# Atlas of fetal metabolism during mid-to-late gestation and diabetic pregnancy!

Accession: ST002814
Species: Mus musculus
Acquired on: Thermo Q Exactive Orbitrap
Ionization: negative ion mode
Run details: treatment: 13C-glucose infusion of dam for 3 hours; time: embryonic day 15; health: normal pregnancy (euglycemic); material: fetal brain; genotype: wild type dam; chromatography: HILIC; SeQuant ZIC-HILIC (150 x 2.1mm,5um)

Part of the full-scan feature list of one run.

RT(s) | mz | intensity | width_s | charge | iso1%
442 | 283.1130 | 8.8e4 | 15 | - | -
442 | 733.2077 | 8.5e4 | 12 | - | -
442 | 130.0132 | 7.7e4 | 18 | - | -
442 | 85.9990 | 7.6e4 | 18 | - | -
442 | 353.0950 | 7.6e4 | 21 | - | -
442 | 112.9596 | 7.5e4 | 525 | - | -
442 | 130.0682 | 6.3e4 | 18 | - | -
442 | 145.0718 | 6.0e4 | 15 | - | -
442 | 321.0452 | 5.6e4 | 27 | - | -
442 | 184.9871 | 5.6e4 | 127 | - | -
446 | 88.0489 | 2.1e5 | 18 | - | -
446 | 175.0068 | 1.9e5 | 18 | - | -
446 | 88.0312 | 1.8e5 | 12 | - | -
446 | 337.0881 | 1.7e5 | 24 | 1 | 31
446 | 278.0332 | 1.3e5 | 36 | - | -
446 | 182.9559 | 1.3e5 | 339 | - | -
446 | 125.0341 | 9.1e4 | 27 | - | -
446 | 808.1691 | 8.5e4 | 15 | - | -
446 | 292.0579 | 8.4e4 | 24 | - | -
446 | 150.0773 | 8.3e4 | 24 | - | -
446 | 838.1318 | 8.2e4 | 12 | - | -
446 | 667.1173 | 6.6e4 | 12 | - | -
446 | 215.1141 | 4.9e4 | 18 | - | -
446 | 146.0168 | 4.8e4 | 33 | - | -
446 | 195.0801 | 4.0e4 | 15 | - | -
446 | 112.9842 | 3.9e4 | 104 | - | -
446 | 387.0658 | 3.6e4 | 24 | - | -
449 | 113.0342 | 2.4e5 | 27 | - | -
449 | 182.9353 | 1.5e5 | 52 | - | -
449 | 167.0422 | 1.3e5 | 24 | - | -
449 | 145.0845 | 7.0e4 | 18 | - | -
449 | 298.1126 | 6.2e4 | 15 | - | -
452 | 175.0020 | 2.0e5 | 18 | - | -
452 | 378.0715 | 1.6e5 | 27 | - | -
452 | 121.0394 | 1.2e5 | 30 | - | -
452 | 365.1345 | 1.2e5 | 21 | - | -
452 | 145.0493 | 8.0e4 | 40 | - | -
452 | 249.0539 | 4.7e4 | 21 | - | -
452 | 302.0990 | 4.6e4 | 45 | - | -
455 | 382.5493 | 1.7e5 | 21 | - | -
